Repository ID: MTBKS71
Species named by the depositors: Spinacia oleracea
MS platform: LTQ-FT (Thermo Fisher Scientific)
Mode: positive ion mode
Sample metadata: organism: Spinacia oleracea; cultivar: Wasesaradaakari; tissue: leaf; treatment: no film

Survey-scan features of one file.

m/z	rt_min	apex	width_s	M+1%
541.282	44.54	2.3e4	24	-
236.184	44.54	2.0e4	8	-
691.058	44.54	1.6e4	16	-
921.401	44.54	9.4e3	18	-
425.292	44.57	7.4e3	18	-
308.001	44.60	1.7e4	8	25
696.543	44.60	1.3e4	72	50
502.603	44.60	1.1e4	20	-
394.904	44.60	1.0e4	18	-
460.720	44.60	9.5e3	18	-
715.534	44.64	8.2e3	76	28
691.068	44.74	1.9e4	18	-
614.286	44.74	1.8e4	18	-
789.785	44.74	1.5e4	24	-
394.899	44.74	1.3e4	16	-
460.715	44.74	1.2e4	10	-
425.275	44.74	1.1e4	24	-
921.412	44.74	1.1e4	16	-
368.575	44.74	8.3e3	16	-
614.266	44.77	1.6e4	16	-
502.587	44.77	9.4e3	34	-
394.889	44.83	9.0e3	34	-
552.833	44.83	8.9e3	24	-
381.036	44.83	8.7e3	12	-
921.386	44.83	8.7e3	18	-
1105.660	44.83	8.7e3	12	-
308.001	44.87	2.0e4	18	-
691.056	44.87	1.5e4	22	-
614.275	44.87	1.3e4	16	-
789.766	44.87	1.2e4	18	-
683.423	44.87	1.1e4	12	-
502.589	44.87	8.3e3	32	-
394.892	44.87	7.7e3	12	-
541.282	44.90	2.4e4	16	-
541.617	44.90	1.1e4	50	-
729.496	44.93	1.1e4	47	-
614.255	44.93	8.8e3	14	-
812.421	44.93	7.3e3	42	-
747.506	45.00	1.3e4	55	49
742.540	45.00	7.4e3	60	-
425.269	45.07	8.5e3	53	-
308.001	45.10	2.7e4	30	-
638.441	45.10	2.1e4	28	38
691.078	45.10	1.6e4	10	-
614.294	45.10	1.6e4	16	-
1382.105	45.10	9.6e3	18	-
394.906	45.10	9.6e3	12	-
789.801	45.13	1.2e4	22	-
764.533	45.13	1.1e4	55	-
502.606	45.13	9.9e3	16	-
1105.702	45.13	8.8e3	12	-
552.874	45.20	9.5e3	18	-
502.613	45.20	7.2e3	14	-
541.282	45.23	2.2e4	32	-
350.117	45.23	2.0e4	107	-
691.047	45.27	1.5e4	16	-
552.840	45.27	1.3e4	10	-
789.770	45.27	1.2e4	22	-
460.707	45.27	9.5e3	32	-
394.890	45.27	9.4e3	16	-
425.265	45.27	8.6e3	12	-
394.899	45.30	8.9e3	16	-
552.855	45.36	1.2e4	20	-
381.036	45.43	9.7e3	35	-
425.287	45.43	7.3e3	21	-
394.916	45.49	9.0e3	25	-
691.099	45.49	8.9e3	18	-
614.311	45.49	8.4e3	8	-
460.720	45.56	1.1e4	34	-
425.282	45.56	1.1e4	19	-
541.283	45.59	1.9e4	85	-
506.325	45.62	1.0e4	15	-
552.873	45.69	1.1e4	13	-
425.294	45.69	7.6e3	25	-
975.547	45.72	9.9e3	73	-
921.380	45.72	7.9e3	11	-
308.001	45.75	2.3e4	25	-
309.998	45.75	2.3e4	33	-
425.276	45.75	1.4e4	21	-
381.036	45.75	1.2e4	11	-
463.398	45.75	9.3e3	36	-
368.576	45.75	8.9e3	40	-
1166.007	45.75	8.6e3	13	-
378.030	45.75	8.3e3	19	-
691.045	45.78	1.4e4	8	-
552.836	45.78	1.1e4	28	-
502.581	45.78	8.7e3	28	-
425.263	45.78	7.9e3	21	-
394.902	45.81	1.4e4	56	-
502.597	45.81	1.2e4	19	-
854.145	45.81	7.4e3	21	-
236.184	45.84	2.5e4	28	-
381.036	45.84	1.4e4	35	-
394.896	45.84	1.3e4	11	-
460.711	45.84	9.9e3	13	-
691.056	45.87	2.1e4	9	-
614.274	45.87	2.0e4	13	-
789.775	45.87	1.8e4	17	-
1105.668	45.87	1.4e4	13	-
425.270	45.87	1.3e4	15	-
